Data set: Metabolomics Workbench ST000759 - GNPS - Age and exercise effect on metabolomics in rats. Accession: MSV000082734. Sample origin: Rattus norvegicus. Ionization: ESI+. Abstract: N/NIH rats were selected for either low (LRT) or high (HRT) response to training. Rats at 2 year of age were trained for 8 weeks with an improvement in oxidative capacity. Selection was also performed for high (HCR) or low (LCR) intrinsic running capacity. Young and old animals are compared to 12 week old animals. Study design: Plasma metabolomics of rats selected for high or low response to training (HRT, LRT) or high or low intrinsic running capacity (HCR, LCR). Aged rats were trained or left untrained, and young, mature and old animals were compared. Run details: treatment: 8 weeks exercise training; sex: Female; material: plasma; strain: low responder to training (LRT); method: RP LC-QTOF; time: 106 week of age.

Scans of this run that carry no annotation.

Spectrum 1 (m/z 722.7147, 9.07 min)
722.7090 (100)
575.5042 (12)
425.3633 (11)
449.3619 (11)
59.0633 (9)
704.6938 (4)
581.5388 (2)
369.3496 (2)
646.6499 (2)
687.5985 (2)
607.5659 (2)
705.5723 (1)
705.6094 (1)
687.6411 (1)
423.3425 (1)
313.2764 (1)
184.0717 (1)
451.3885 (1)

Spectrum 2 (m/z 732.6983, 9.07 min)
732.6975 (100)
88.1121 (13)
184.0740 (8)
547.3357 (5)
715.5194 (3)
411.3788 (3)
370.3558 (2)
715.6068 (2)
369.3512 (2)
715.5835 (1)
371.3607 (1)
373.2800 (1)
697.5942 (1)
185.0740 (1)
714.5775 (1)
120.9955 (1)
133.0853 (1)
463.3815 (1)

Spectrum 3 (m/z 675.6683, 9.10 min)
640.6292 (100)
360.3526 (25)
675.6654 (13)

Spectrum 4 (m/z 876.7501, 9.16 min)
876.7502 (100)
841.7331 (15)
859.7055 (12)
603.4680 (8)
789.6235 (7)
577.5129 (6)
575.5061 (4)
603.5231 (3)
563.5012 (3)
579.4957 (3)
617.5104 (3)
551.5025 (3)
559.4703 (2)
601.5142 (2)
561.4877 (2)
585.4933 (2)
577.4720 (2)
563.4759 (2)

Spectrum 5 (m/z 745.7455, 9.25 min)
745.7425 (100)
88.1130 (77)

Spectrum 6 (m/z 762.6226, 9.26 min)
762.6246 (100)
680.6204 (70)
465.3917 (10)
573.4897 (8)
184.0739 (8)
491.4088 (7)
702.6046 (5)
463.3787 (3)
601.5202 (3)

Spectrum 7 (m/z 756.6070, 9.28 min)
756.6084 (100)
696.5878 (22)
337.2420 (12)
184.0730 (3)
397.2993 (1)
365.1262 (1)
366.1464 (1)

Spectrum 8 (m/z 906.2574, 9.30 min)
906.2621 (100)
429.0902 (19)
355.0705 (13)
341.0177 (6)
281.0510 (4)
221.0847 (3)
503.1074 (2)
295.1028 (1)
889.2344 (1)
415.0386 (1)
207.0316 (1)
266.9997 (1)
577.1302 (1)
400.9873 (1)
651.1466 (1)
147.0660 (1)
489.0554 (1)
369.1218 (1)

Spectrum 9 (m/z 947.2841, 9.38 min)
947.2870 (100)
59.0622 (4)

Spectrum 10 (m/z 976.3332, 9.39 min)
976.3379 (100)
88.1121 (23)
911.4962 (19)
894.7175 (17)
782.5726 (6)
916.6028 (5)
891.6846 (3)
650.5080 (3)
806.5726 (2)

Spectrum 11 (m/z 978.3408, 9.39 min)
978.3422 (100)
893.7213 (41)
893.6603 (18)
88.1122 (17)
918.6187 (13)
925.5533 (11)
920.6898 (8)
835.6409 (6)
913.4947 (5)
893.5421 (5)
893.5717 (5)
855.4742 (4)
961.6766 (3)
833.5858 (3)
631.4799 (3)
89.1156 (2)
960.5848 (2)
920.7268 (2)

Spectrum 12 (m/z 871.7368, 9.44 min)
871.7349 (100)
589.4830 (13)
615.4984 (11)
577.5178 (10)
277.2164 (3)
575.5025 (1)
587.4670 (1)
784.5875 (1)
591.4990 (1)

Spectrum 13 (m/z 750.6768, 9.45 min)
750.6729 (100)
88.1131 (23)
453.3922 (4)
477.3958 (3)
575.5045 (3)
603.5365 (2)
561.4840 (2)
549.4941 (2)
449.3643 (1)
451.3784 (1)
521.4658 (1)
577.5106 (1)
505.4267 (1)

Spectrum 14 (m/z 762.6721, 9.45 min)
762.6669 (100)
184.0735 (65)
577.5235 (27)
489.3949 (16)
575.5022 (14)
465.3938 (12)
463.3790 (10)
549.4944 (9)
603.5364 (6)
517.4293 (5)
100.1124 (4)
495.4400 (3)
185.0760 (3)
523.4832 (3)
369.3482 (2)
745.6943 (2)
461.3595 (2)
313.2775 (2)

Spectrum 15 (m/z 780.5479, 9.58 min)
780.5529 (100)
745.6230 (18)
721.4771 (7)
597.4874 (7)
475.3277 (6)
184.0739 (4)
763.6383 (3)
223.0444 (2)
474.3311 (2)
727.5925 (2)
221.0447 (1)
575.5164 (1)
778.0511 (1)
744.4675 (1)
463.3002 (1)
491.3200 (1)
146.9814 (1)
195.0110 (1)

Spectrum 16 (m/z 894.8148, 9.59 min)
577.5196 (100)
859.7660 (36)
603.5329 (30)
877.7815 (16)
579.5325 (11)
575.5027 (10)
877.7209 (7)
597.4814 (6)
599.4916 (6)
598.4910 (5)
595.5227 (4)
605.5507 (4)
593.5133 (3)

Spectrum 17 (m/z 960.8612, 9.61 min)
960.8516 (100)
625.5165 (11)
88.1128 (9)
649.5150 (6)
647.5033 (3)
943.7302 (3)
925.7723 (1)
615.5004 (1)
943.7707 (1)
639.4953 (1)
924.7746 (1)
957.6580 (1)
623.5100 (1)
661.5148 (1)
661.4803 (1)

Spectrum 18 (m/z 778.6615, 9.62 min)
778.6730 (100)
743.6213 (69)
473.3308 (18)
221.0478 (10)
761.6369 (9)
481.4291 (7)
461.2939 (6)
725.6149 (6)
575.5045 (4)
505.4273 (3)
507.4433 (3)
519.4373 (3)
237.0459 (3)
522.5289 (2)
479.4156 (2)
193.0158 (2)
561.4868 (2)
731.5927 (2)

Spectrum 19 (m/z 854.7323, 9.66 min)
854.7222 (100)
837.6976 (13)
559.4714 (13)
557.4560 (9)
597.4878 (7)
561.4883 (5)
595.4721 (4)
583.4743 (4)
573.4879 (3)
599.5050 (2)
819.6819 (2)
587.5042 (2)
571.4719 (2)
535.4699 (1)
585.4820 (1)
261.2220 (1)
569.4460 (1)
581.4720 (1)

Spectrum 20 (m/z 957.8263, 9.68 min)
957.8188 (100)
872.6808 (10)
59.0627 (3)
940.7571 (1)
897.6821 (1)
899.6996 (1)
922.7391 (1)
940.7123 (1)
922.7857 (1)
657.5101 (1)
88.1138 (1)

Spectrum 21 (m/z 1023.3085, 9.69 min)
1023.3097 (100)
963.5620 (4)
59.0638 (4)
693.4852 (2)
657.4561 (1)
597.4863 (1)

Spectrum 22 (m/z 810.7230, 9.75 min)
184.0730 (100)
551.5025 (61)
88.1131 (22)
579.5336 (12)
523.4744 (7)

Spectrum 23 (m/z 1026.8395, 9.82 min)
1026.8521 (100)
429.3759 (11)
445.3655 (5)
102.1276 (4)
941.7052 (3)
88.1139 (2)
100.1137 (2)
660.4730 (2)
997.7211 (2)
900.7194 (2)
430.3802 (2)
662.4434 (1)
925.6810 (1)
659.4616 (1)
391.3172 (1)
325.2062 (1)
648.5101 (1)
968.7418 (1)

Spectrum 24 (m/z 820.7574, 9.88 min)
522.4610 (100)
575.4953 (100)
549.4792 (97)
523.4644 (95)
548.4761 (87)
574.4917 (71)
547.4683 (57)
521.4535 (43)
803.7040 (40)
577.5104 (36)
546.4603 (35)
576.5076 (29)
520.4456 (22)
603.5248 (22)
573.4869 (20)
602.5211 (15)
545.4548 (13)
519.4413 (8)

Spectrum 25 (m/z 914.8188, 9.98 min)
914.8112 (100)
88.1138 (22)
603.5370 (18)
897.7548 (4)
577.5208 (4)
601.5177 (3)
615.5012 (1)

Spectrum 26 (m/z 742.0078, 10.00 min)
742.0078 (100)
577.8500 (26)
659.9271 (12)

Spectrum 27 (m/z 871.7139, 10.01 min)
854.7322 (100)
598.4921 (81)
574.4914 (79)
576.5071 (79)
573.4888 (59)
575.5041 (58)
597.4890 (52)
600.5072 (38)
599.5052 (20)
572.4774 (19)
836.7232 (19)
571.4736 (11)
261.2226 (10)
868.9744 (6)
602.5247 (5)
550.4933 (5)
262.2266 (5)
578.5245 (5)

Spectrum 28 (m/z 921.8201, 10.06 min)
576.5059 (100)
575.5021 (82)
904.7472 (60)
648.5063 (50)
624.5065 (39)
647.5037 (30)
623.5039 (25)
311.2379 (15)
313.2743 (9)
312.2417 (9)
293.2268 (9)
918.8311 (7)
337.2744 (6)
886.7386 (6)
650.5242 (6)
294.2303 (5)
622.4927 (5)
314.2784 (4)

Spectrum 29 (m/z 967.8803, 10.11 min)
88.1129 (100)
89.1158 (10)

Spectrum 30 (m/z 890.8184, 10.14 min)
890.8121 (100)
577.5189 (18)
88.1134 (18)
575.5017 (4)
873.7413 (4)
579.5317 (1)
603.5433 (1)
617.5177 (1)

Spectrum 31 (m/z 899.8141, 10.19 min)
602.5217 (100)
882.7625 (85)
600.5073 (83)
601.5189 (73)
599.5037 (55)
604.5384 (11)
864.7526 (9)
579.5266 (7)
578.5218 (6)
603.5356 (5)
580.5294 (5)
263.2372 (5)
626.5197 (5)
576.5063 (4)
896.9142 (4)
339.2898 (3)
625.5132 (3)
628.5380 (3)

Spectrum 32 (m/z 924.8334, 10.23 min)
578.5229 (100)
579.5256 (91)
907.7697 (69)
577.5178 (67)
651.5283 (47)
625.5143 (38)
627.5335 (30)
650.5240 (29)
576.5079 (25)
624.5076 (23)
605.5423 (19)
604.5394 (18)
575.5038 (14)
603.5315 (12)
623.5002 (11)
599.5043 (10)
601.5204 (8)
649.5204 (7)

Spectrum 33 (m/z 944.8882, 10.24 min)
88.1134 (100)
102.1287 (38)
89.1163 (18)

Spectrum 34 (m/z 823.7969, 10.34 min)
550.4916 (100)
549.4885 (54)
552.5073 (41)
578.5229 (39)
524.4759 (36)
551.5031 (20)
523.4727 (20)
577.5194 (16)

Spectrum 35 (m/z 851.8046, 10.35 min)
577.5111 (100)
578.5152 (94)
576.5078 (52)
552.5032 (47)
551.4962 (41)
553.5110 (40)
579.5267 (30)
554.5146 (28)
580.5287 (25)
550.4915 (23)
575.5037 (11)
606.5472 (7)
549.4845 (7)
834.7549 (6)
605.5406 (6)

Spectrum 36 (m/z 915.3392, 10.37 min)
915.3348 (100)
611.8795 (40)
610.8732 (38)
612.8856 (24)
613.8918 (10)
609.8631 (3)

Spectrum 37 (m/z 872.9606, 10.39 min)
575.5030 (100)
599.5038 (82)
551.5017 (57)
855.7427 (42)
577.5162 (30)
573.4886 (23)
601.5170 (20)
837.7278 (9)
549.4819 (8)
313.2706 (8)
869.9530 (6)
287.2333 (6)
603.5255 (5)
571.4755 (5)
607.5629 (4)
203.1788 (3)
269.2243 (3)
853.7126 (3)

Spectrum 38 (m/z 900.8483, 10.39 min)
601.5164 (100)
603.5306 (66)
883.7724 (47)
627.5324 (12)
575.5026 (10)
599.5027 (9)
865.7639 (7)
339.2894 (6)
263.2368 (6)
629.5494 (6)
265.2519 (5)
573.4860 (4)
897.9252 (4)
577.5181 (3)

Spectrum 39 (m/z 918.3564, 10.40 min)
613.8900 (100)
918.3490 (79)
612.8847 (28)
614.8980 (28)

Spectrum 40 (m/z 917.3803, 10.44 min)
612.8862 (100)
613.8932 (68)
611.8803 (13)
614.8960 (8)

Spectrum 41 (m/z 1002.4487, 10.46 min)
1002.4462 (100)
102.1286 (23)
653.5510 (6)
985.8288 (5)
703.5644 (5)
655.5656 (4)
657.5684 (3)
656.5648 (3)
943.7377 (2)
700.5413 (2)
705.5822 (2)
985.7975 (2)
651.5287 (2)
675.5355 (1)
629.5431 (1)
649.5243 (1)
654.5457 (1)
576.5089 (1)

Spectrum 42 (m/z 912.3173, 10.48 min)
912.3133 (100)
591.5347 (26)
608.8632 (18)
609.8656 (18)
607.8523 (16)
610.8720 (13)
611.8832 (10)
895.7797 (8)
625.5227 (7)
612.8840 (6)
613.5225 (5)
639.5312 (4)
579.5359 (3)
611.4935 (3)
565.5229 (3)
593.5488 (3)
577.5197 (2)
563.5027 (2)

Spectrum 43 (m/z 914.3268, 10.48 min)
914.3283 (100)
610.8720 (25)
609.8690 (23)
611.8779 (18)
592.5403 (12)
612.8863 (11)
591.5337 (6)
896.7776 (5)
617.5476 (5)
613.8890 (4)
615.5351 (4)
601.5176 (3)
626.5252 (3)
614.5250 (2)
593.5497 (2)
580.5383 (2)
897.7905 (2)
627.5205 (2)

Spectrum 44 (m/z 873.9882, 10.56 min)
576.5082 (100)
600.5045 (82)
856.7603 (45)
786.5957 (38)
855.7408 (37)
599.5085 (27)
575.5116 (25)
578.5319 (22)
573.4805 (22)
786.6363 (19)
265.2731 (18)
266.2719 (17)
577.5258 (14)
855.7641 (13)
552.4919 (11)
339.2999 (11)
184.0755 (11)
855.7172 (10)

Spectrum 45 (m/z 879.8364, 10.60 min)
579.5251 (100)
580.5290 (87)
578.5199 (77)
605.5415 (76)
606.5444 (69)
604.5384 (40)
577.5134 (40)
581.5403 (27)
582.5426 (20)
576.5072 (15)
862.7850 (9)
603.5339 (8)
876.9993 (3)
575.5036 (3)

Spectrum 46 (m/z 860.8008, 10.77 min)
860.7976 (100)
563.5403 (46)
587.5403 (28)
561.5246 (20)
565.5578 (15)
843.7838 (15)
601.5153 (8)
589.5536 (7)
575.5047 (7)
559.5071 (5)
603.5259 (4)
573.4860 (3)
537.5263 (3)
759.5709 (3)

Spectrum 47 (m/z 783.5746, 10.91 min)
783.5713 (100)
369.3550 (12)
184.0731 (12)
723.5618 (9)
185.0774 (2)
355.2161 (2)
295.1897 (2)
741.5818 (1)
135.1179 (1)
379.1710 (1)
766.5704 (1)
741.5450 (1)
125.0008 (1)
663.5477 (1)
523.4507 (1)
161.1285 (1)

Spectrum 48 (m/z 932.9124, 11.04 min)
633.5810 (100)
635.5966 (86)
631.5657 (81)
603.5346 (76)
659.5971 (76)
575.5036 (65)
605.5500 (46)
577.5189 (27)
661.6136 (18)
915.8383 (12)
549.4880 (11)
687.6285 (6)
607.5644 (5)
929.8860 (4)
263.2374 (4)
547.4733 (3)

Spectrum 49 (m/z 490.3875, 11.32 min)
490.3898 (100)
100.1138 (49)
88.1138 (6)
370.3495 (6)
149.0251 (4)
391.3061 (4)
83.0880 (4)
369.3445 (3)
473.3222 (3)
391.2742 (3)
361.2088 (3)
102.1284 (2)
370.3723 (2)
473.2568 (1)

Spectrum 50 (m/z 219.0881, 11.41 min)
98.9761 (100)
159.0324 (38)
158.9971 (13)
219.0905 (6)
54.9881 (6)
203.1430 (3)

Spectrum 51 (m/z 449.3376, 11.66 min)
449.3419 (100)
59.0628 (44)
102.1277 (4)
414.2892 (2)
88.1142 (2)
350.3437 (2)
389.3441 (1)

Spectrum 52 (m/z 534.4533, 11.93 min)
517.4155 (100)
88.1137 (47)
331.2136 (27)
439.1306 (24)
330.2165 (13)
143.0155 (12)
517.2338 (11)
397.0533 (10)
145.0116 (10)
102.1299 (9)
413.2743 (9)
144.0197 (8)
397.0388 (7)
516.1838 (7)
474.2822 (6)
144.1179 (6)
427.0922 (6)
143.1181 (6)

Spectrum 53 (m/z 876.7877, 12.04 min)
876.7995 (100)
577.5188 (41)
603.5347 (26)
579.5322 (4)
575.5063 (3)
576.5095 (2)
602.5259 (2)
859.7726 (2)
578.5214 (2)

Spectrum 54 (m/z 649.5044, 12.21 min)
562.4023 (100)
649.5001 (40)
88.1129 (14)

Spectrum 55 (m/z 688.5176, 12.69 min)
688.5232 (100)
503.3075 (14)
369.3536 (10)
133.0859 (3)
671.4923 (3)
653.4579 (2)
177.1119 (2)
415.2359 (1)
397.2307 (1)
483.3661 (1)
89.0609 (1)
221.1395 (1)
265.1624 (1)
459.2777 (1)

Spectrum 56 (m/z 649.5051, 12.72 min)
562.4025 (100)
88.1126 (16)

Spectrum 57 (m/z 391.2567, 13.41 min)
149.0233 (100)
167.0341 (13)
279.1599 (8)
71.0872 (3)

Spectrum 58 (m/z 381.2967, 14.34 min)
381.2977 (100)
102.1283 (10)
280.0981 (7)
88.1133 (7)
260.9574 (7)
320.9448 (7)
103.1319 (4)
364.3174 (2)
279.0911 (2)
362.9939 (2)
320.9934 (2)
294.1848 (1)
298.1394 (1)
84.0820 (1)
280.1993 (1)
298.1707 (1)
294.1660 (1)
321.2064 (1)

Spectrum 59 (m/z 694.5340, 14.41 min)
579.5356 (100)
694.5402 (34)

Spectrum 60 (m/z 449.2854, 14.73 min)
59.0628 (100)
449.2892 (40)
102.1283 (4)

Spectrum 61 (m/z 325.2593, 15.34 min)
88.1130 (100)
325.2620 (69)
238.1562 (16)
242.1837 (14)
264.9866 (10)
223.1082 (10)
208.1672 (6)
84.0824 (4)
308.2562 (4)
265.1401 (3)

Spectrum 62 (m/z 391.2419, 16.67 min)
149.0231 (100)
167.0338 (13)
279.1596 (8)
71.0871 (3)

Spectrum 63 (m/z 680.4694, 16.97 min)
663.4558 (100)
607.3930 (32)
680.4782 (28)
551.3306 (20)
495.2673 (19)
439.2035 (4)

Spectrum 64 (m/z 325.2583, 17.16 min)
88.1127 (100)
325.2614 (82)
238.1551 (15)
264.9900 (14)
242.1857 (12)
208.1710 (6)
223.1083 (6)
224.1045 (4)
308.2594 (4)
84.0818 (4)
196.1464 (3)
266.1438 (3)
283.1760 (3)

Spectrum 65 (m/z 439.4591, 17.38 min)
88.1132 (100)
439.4586 (69)
352.3560 (16)
102.1271 (14)
422.3597 (7)
352.1878 (6)
239.1512 (5)
352.2023 (4)
379.0579 (4)
89.1164 (4)
352.2335 (4)
59.0647 (4)
357.2023 (4)
269.1572 (4)
422.2201 (4)
394.3007 (4)
214.9575 (3)
319.1923 (3)

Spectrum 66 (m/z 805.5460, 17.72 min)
805.5515 (100)
414.2707 (69)
413.2672 (45)
415.2728 (40)
745.5132 (4)
622.4880 (2)

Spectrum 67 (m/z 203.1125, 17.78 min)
82.9989 (100)
143.0551 (99)
101.0089 (79)
203.1126 (39)
143.0191 (19)
102.1272 (7)
161.0656 (5)
102.0910 (5)
161.0951 (4)
111.0044 (4)
101.9509 (3)

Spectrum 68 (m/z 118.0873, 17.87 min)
118.0865 (100)
58.0677 (39)
86.0976 (34)
59.0756 (10)
72.0826 (6)
101.1205 (4)
100.1138 (2)
74.0617 (1)
76.0777 (1)
76.0406 (1)

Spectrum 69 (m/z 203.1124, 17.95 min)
143.0553 (100)
82.9986 (91)
101.0091 (70)
203.1131 (38)
143.0188 (11)
161.0673 (6)
111.0063 (4)
102.1299 (3)

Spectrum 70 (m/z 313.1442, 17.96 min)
149.0229 (100)
91.0547 (70)
313.1463 (46)
205.0849 (26)
239.0714 (4)
88.1115 (3)

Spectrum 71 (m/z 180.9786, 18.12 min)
121.1232 (100)
180.9778 (100)
61.0678 (62)
98.9757 (59)
139.0887 (18)
123.0795 (13)
102.9680 (13)
103.1167 (13)
79.0754 (11)
123.0410 (10)
139.9993 (9)
152.0637 (8)
77.0421 (8)
139.0582 (6)
153.0731 (6)
163.0255 (6)
54.9881 (6)
135.0825 (5)

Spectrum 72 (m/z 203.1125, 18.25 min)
143.0550 (100)
82.9990 (92)
101.0087 (70)
203.1125 (43)
143.0186 (15)
111.0033 (5)
186.1140 (4)
102.0925 (4)
119.0149 (3)

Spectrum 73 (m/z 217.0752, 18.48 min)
98.9753 (100)
157.0172 (58)
155.0708 (8)
158.0126 (7)
173.0809 (7)
217.0732 (6)
156.9330 (6)
54.9876 (6)
114.9179 (6)
88.1129 (4)
129.0708 (4)
99.0140 (3)
